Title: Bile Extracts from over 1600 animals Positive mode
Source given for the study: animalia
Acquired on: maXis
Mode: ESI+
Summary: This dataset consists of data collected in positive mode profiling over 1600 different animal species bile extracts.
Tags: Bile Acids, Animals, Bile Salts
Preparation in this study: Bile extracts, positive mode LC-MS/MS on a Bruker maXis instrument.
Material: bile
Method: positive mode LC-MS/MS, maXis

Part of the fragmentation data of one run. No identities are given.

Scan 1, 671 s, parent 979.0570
 m/z (Th)      Int.
 146.9814         6
 209.0913         5
 749.5019        22
 782.0481         5
 782.6128         5
 783.5638         5
 808.3571         7
 808.5826       100
 809.4449         8
 809.5682        34
 810.4971         7
 810.5894        17
 811.5961         6
 876.4799         5
 876.5727        22
 877.5480         8
 877.5901         7
 908.4932         5

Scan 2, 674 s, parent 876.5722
 m/z (Th)      Int.
 146.9820        77
 164.9954         4
 465.2424         4
 603.5333        21
 604.5353         8
 625.5170        51
 626.5231        23
 627.5239         7
 749.5117        55
 750.5107        24
 751.5166         6
 808.5826       100
 809.5855        45
 810.5861        16
 811.6035         3

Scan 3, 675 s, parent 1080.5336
 m/z (Th)      Int.
 421.2400         3
 749.5320         5
 808.4059         6
 808.4697        11
 808.5860       100
 809.4310         4
 809.5911        60
 810.5182         3
 810.6003        14
 811.6063         7
 876.5751        25
 877.5776        11
 878.5554         4
 944.5549         7
 945.5296         4

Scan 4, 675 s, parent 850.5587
 m/z (Th)      Int.
 111.1194         5
 146.9825       100
 164.9963         6
 226.9520         7
 239.1320         6
 401.8761         7
 467.2016         6
 575.5015         7
 576.4921         7
 577.4775         7
 577.5212        36
 578.4636         6
 578.5364        15
 597.4727        14
 598.4857        11
 599.4280         7
 599.4988        45
 600.5083        15
 601.5085         5
 721.4724         9
 723.3773         6
 723.4984        51
 724.3641         5
 724.4110        11
 724.4960        28
 725.4799         7
 780.4615        16
 780.5566        29
 781.4548        10
 781.5123        17
 781.5444        21
 782.5685        89
 783.4120         7
 783.5770        50
 784.4945         6
 784.5793        15

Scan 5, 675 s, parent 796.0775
 m/z (Th)      Int.
 135.0056         3
 146.9845        22
 158.9689         4
 184.0731       100
 185.0794         9
 265.2557         3
 335.2571         3
 597.4797         4
 599.5007         4
 613.5038         7
 615.5107         4
 616.5329         3
 625.4622         9
 625.5256        13
 626.4833         3
 626.5413         8
 721.4842         5
 723.4733         5
 723.5056         4
 735.5104         4
 736.5075         4
 737.5043         6
 749.4148         5
 749.5088        16
 750.5079        10
 780.5518         4
 781.5338         3
 782.4742         6
 782.5642        12
 783.5654         5
 784.5502         3
 786.5951        14
 787.6090         9

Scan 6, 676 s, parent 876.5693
 m/z (Th)      Int.
 146.9813        59
 164.9892         6
 465.2310         3
 603.5327        20
 604.5349         7
 625.5189        47
 626.5139        19
 627.5272         6
 749.3681         3
 749.5073        52
 750.5123        25
 751.5146         8
 808.5809       100
 809.5861        43
 810.5884        16

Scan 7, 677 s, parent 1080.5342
 m/z (Th)      Int.
 226.9496         4
 421.2390         5
 749.5093        10
 808.2844         5
 808.4142         6
 808.4767        16
 808.5822       100
 809.5844        59
 810.4036         3
 810.5914        14
 811.6002         3
 876.5729        28
 877.4685         3
 877.5889        16
 878.5844         7
 944.5532         9
 945.5609         5

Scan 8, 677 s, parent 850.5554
 m/z (Th)      Int.
 105.0718         6
 146.9803       100
 148.9866         5
 164.9944         5
 184.0730         8
 249.1031         7
 336.9117         5
 441.2464         5
 575.5029         5
 577.4584         6
 577.5134        29
 578.5106         7
 597.4841        17
 597.5287         8
 598.4246         9
 598.4769        10
 599.3703         6
 599.4094         7
 599.5079        57
 600.5046        30
 721.4695        22
 722.4718         6
 723.3984         7
 723.4972        43
 724.3472         5
 724.4984        22
 725.5021         9
 780.5634        17
 781.5460         7
 781.6183         5
 782.5620        75
 783.4656        12
 783.5621        35
 784.5566         8
 784.5897        11
 785.5932         5

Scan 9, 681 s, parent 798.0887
 m/z (Th)      Int.
 146.9818        16
 184.0267         5
 184.0737       100
 185.0762         5
 186.0685         3
 542.2518         3
 592.5536         4
 598.4925         3
 599.4977         6
 603.4790         4
 603.5338         4
 613.5154         3
 625.5117         8
 626.5192         3
 723.5081         6
 724.4948         4
 737.4684         4
 749.5084         9
 750.5167         5
 751.5006         3
 782.5115         3
 782.5601        14
 783.5671         7
 786.5989        13
 787.5571         3
 787.6025         7
 794.5829         5
 795.5150         5
 796.5764         7

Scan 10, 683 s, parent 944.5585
 m/z (Th)      Int.
 146.9822        43
 164.9947         3
 226.9530         3
 603.5288         7
 604.5306         4
 625.5182        34
 626.5154        15
 627.5231         6
 749.5061        42
 750.4040         3
 750.5162        19
 751.5178         6
 808.4098         5
 808.5842       100
 809.5891        54
 810.5928        15
 811.5996         5

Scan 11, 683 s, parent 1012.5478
 m/z (Th)      Int.
 146.9812        18
 226.9515         3
 603.5393         4
 625.5164        22
 626.5157         8
 749.4070         4
 749.5084        32
 750.5170        12
 751.5171         4
 808.4214         5
 808.5843       100
 809.4667         8
 809.5869        51
 810.5024         4
 810.5901        15
 811.6036         3
 876.5921         5
 877.5671         4

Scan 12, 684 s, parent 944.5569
 m/z (Th)      Int.
 146.9812        36
 164.9913         3
 226.9459         4
 603.5276        11
 604.5292         4
 625.5168        33
 626.5155        15
 627.5184         4
 749.5092        43
 750.5107        18
 751.5172         5
 808.3968         4
 808.4374         5
 808.5808       100
 809.4398         4
 809.5822        54
 810.5893        16
 811.5859         3

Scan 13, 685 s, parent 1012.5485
 m/z (Th)      Int.
 146.9820        20
 226.9485         7
 603.5081         4
 625.5101        18
 626.5201         8
 749.5026        25
 750.5143        12
 751.5318         5
 808.5831       100
 809.4053         4
 809.5871        46
 810.5838        16
 811.5865         6
 876.5665         7

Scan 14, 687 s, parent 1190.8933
 m/z (Th)      Int.
 184.0786        20
 749.5261         7
 780.5209         9
 782.4759         5
 782.5565        35
 783.5641        14
 784.5708         6
 786.5925        24
 787.5977        10
 788.6162         6
 808.4216         8
 808.4665         9
 808.5838       100
 809.4385         6
 809.5783        46
 810.3986         4
 810.5250         4
 810.5874        22
 811.5922         8
 850.5095         5
 877.4979         5

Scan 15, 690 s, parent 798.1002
 m/z (Th)      Int.
 146.9767        21
 147.9862         4
 184.0332        11
 184.0720       100
 185.0770         6
 422.3513         4
 467.2817         4
 591.5273         5
 596.4486         4
 597.4826         4
 599.5047         6
 603.5306        11
 613.5233         5
 615.5203         4
 625.4174         4
 625.5063         9
 670.6272         4
 723.4927        10
 735.4981         5
 736.5297         9
 737.5132         7
 739.5670         5
 749.4792         9
 749.5172        11
 750.5203         8
 782.5721        11
 783.5377         6
 784.5432         5
 786.5430         8
 786.5974        11
 787.5892         7
 788.5673         5
 794.5876         5
 795.5679         5
 796.4929         6
 796.5610        20

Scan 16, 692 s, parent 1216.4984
 m/z (Th)      Int.
 146.9851         8
 226.9516        20
 294.9300         7
 430.9081        10
 749.5046        14
 750.5184        10
 782.4956         8
 782.5729         5
 783.5659         8
 808.5871       100
 809.5532        36
 809.5951        39
 810.5212        10
 810.5897        13
 811.6069         6
 832.5465         5
 833.6053         5
 834.5126         7
 834.5812         7
 835.6019         8
 876.4892         6
 876.5597        13
 877.5761        10
 936.4305         4
 944.4970         5
1213.2847         5

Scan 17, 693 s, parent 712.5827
 m/z (Th)      Int.
 644.4129         4
 644.4874         9
 644.5887       100
 645.3435         5
 645.5959        66
 646.6068        10
 683.6716         4

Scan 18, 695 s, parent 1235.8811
 m/z (Th)      Int.
 270.9814         5
 515.9955         5
 603.5307         7
 749.5223        15
 782.5095        11
 783.5280         5
 783.5748         5
 808.4813        11
 808.5768       100
 809.4922         8
 809.5869        45
 810.5952        23
 811.5673         6
 832.4701         5
 835.6124         8
 836.6067         7
 876.5582        20
 877.5614        12
 944.5269         6

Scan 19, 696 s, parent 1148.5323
 m/z (Th)      Int.
 146.9831         8
 226.9599         5
 228.9459         3
 294.8782         3
 355.0723         5
 362.9295         7
 421.2181         3
 430.8972         4
 625.5225         6
 626.5295         4
 641.0200         4
 749.4586         8
 749.5170        16
 750.4821         3
 750.5414         7
 751.5108         5
 782.4902         3
 782.5353         5
 782.5778         4
 783.5786         4
 807.4905         3
 808.4789        10
 808.5913       100
 809.5811        53
 810.5978        18
 811.5941         5
 835.5898         5
 876.5164         5
 876.5665        11
 877.4492         3
 877.5888         9
 878.5874         4

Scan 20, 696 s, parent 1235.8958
 m/z (Th)      Int.
 381.2101         6
 749.4129         7
 749.5148         8
 750.5115        10
 808.4120         5
 808.5947       100
 809.5030        11
 809.5830        49
 810.5877        27
 811.6023         5
 812.6146         6
 834.6168         7
 837.7409         5
 876.4470         5
 876.5226        19
 876.5750        22
 877.5680         9
 902.6005         7

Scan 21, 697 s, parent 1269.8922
 m/z (Th)      Int.
 421.2207         5
 625.5211         6
 671.6434         5
 749.4731         8
 782.5778         9
 783.6154         6
 808.4252        10
 808.4603        12
 808.5900       100
 809.4625         6
 809.5922        52
 810.5889        25
 811.6203         5
 834.6110         7
 876.5766        19
 877.5220         6
 877.5894        10

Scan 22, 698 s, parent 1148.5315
 m/z (Th)      Int.
 146.9865         8
 226.9541         6
 355.0693         3
 371.1030         4
 445.1332         3
 625.5093         4
 626.4908         4
 749.4951        13
 782.5748         4
 808.4086         3
 808.5879       100
 809.4438         3
 809.6003        30
 810.5152         5
 810.5947        12
 811.5993         5
 834.5900         4
 876.5094         6
 876.5675         9
 877.5654         5

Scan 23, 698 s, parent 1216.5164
 m/z (Th)      Int.
 146.9877         8
 226.9550         8
 294.9147         5
 467.0990         7
 541.1388         5
 625.5229         9
 626.5250         7
 749.4369         6
 749.4980        18
 750.5309         7
 751.4933         4
 751.5299         6
 782.5471         7
 782.5903         7
 808.3985         6
 808.4495         8
 808.5906       100
 809.5905        50
 810.5119         5
 810.5992        15
 833.5972         4
 834.5887        10
 876.5596        25
 877.5866        11
 945.5600         4
1080.5537         5

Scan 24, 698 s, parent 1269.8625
 m/z (Th)      Int.
 146.9882        10
 625.5231         9
 650.4578         7
 749.5109        32
 750.5261         8
 782.5732         9
 808.4463        15
 808.5871       100
 809.4081         6
 809.5950        58
 810.6012        23
 834.5508         9
 876.5297         5
 876.5794        14
 877.5370         5
 878.5912         7
 916.4471         5
 937.7511         6
1221.5850         6

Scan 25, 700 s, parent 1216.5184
 m/z (Th)      Int.
 146.9821        14
 184.0582         7
 541.1075         6
 625.4948        10
 749.5101        17
 750.4147         5
 750.5253         6
 751.5223         6
 752.5272         6
 775.5228         5
 782.5087         5
 782.5620         8
 808.5848       100
 809.5903        56
 810.5804        12
 810.6295         6
 811.6102         8
 832.5895         5
 834.5551         7
 834.6074         5
 876.5848        14
 877.5433         7

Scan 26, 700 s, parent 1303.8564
 m/z (Th)      Int.
 625.4173         6
 749.5189         6
 780.5676         6
 782.5706        11
 808.5852       100
 809.4186         5
 809.4626         6
 809.5912        58
 810.5847        23
 811.5894         6
 858.5984         7
 876.5651        26
 877.5126        10
 877.5902        14
 944.5046         6

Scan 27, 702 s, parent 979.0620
 m/z (Th)      Int.
 198.1268         6
 222.1505         7
 226.9474        12
 301.0181         6
 749.5117        13
 750.5220         7
 780.5292         7
 808.3317         6
 808.5833       100
 809.3142         6
 809.4258         8
 809.5864        48
 810.5802        19
 811.5728         7
 876.5662        23
 877.5751         8
 974.5518         6

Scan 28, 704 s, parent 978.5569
 m/z (Th)      Int.
 104.9898         5
 146.9786         6
 148.9604         5
 158.9644         7
 226.9528         7
 603.5431         5
 625.5314        13
 749.5046        21
 750.4743         5
 750.5180         9
 751.5112         6
 780.5222         5
 782.5184         6
 782.5604         6
 808.3361         6
 808.3939        12
 808.5771       100
 809.4023         6
 809.4482         5
 809.5825        45
 810.5985        13
 811.6074         6
 876.5272        21
 876.5786         9
 877.4838         5
 877.5325         6
 877.5886         7
 878.5706        10
 944.5873         5

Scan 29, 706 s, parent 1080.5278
 m/z (Th)      Int.
 146.9809        13
 226.9513         4
 603.4756         3
 625.5053        10
 626.5117         5
 627.5161         4
 749.4884        18
 750.5153         8
 751.5128         4
 808.4212         6
 808.5798       100
 809.3873         3
 809.4694         5
 809.5856        41
 810.5869        16
 811.5900         3
 876.5707         7
 877.5712         3

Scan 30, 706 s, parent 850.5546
 m/z (Th)      Int.
 113.1354         6
 146.9803       100
 147.9875         6
 158.9675         9
 226.9500        19
 467.2503         9
 575.4773        11
 576.4891         6
 577.3957         6
 577.4512         6
 577.5098        24
 578.5181         9
 579.5108         8
 597.4462         9
 597.4893        18
 598.4939         6
 599.4955        66
 600.4974        17
 601.5159         9
 721.4581        13
 722.4124         6
 723.4859        43
 724.3611         7
 724.4950        23
 725.5162        10
 780.4410         9
 780.5395        18
 780.5999         7
 781.4786        12
 781.5574        16
 781.6177         7
 782.5645        94
 783.4565         7
 783.5792        37
 784.4971         8
 784.5675        14
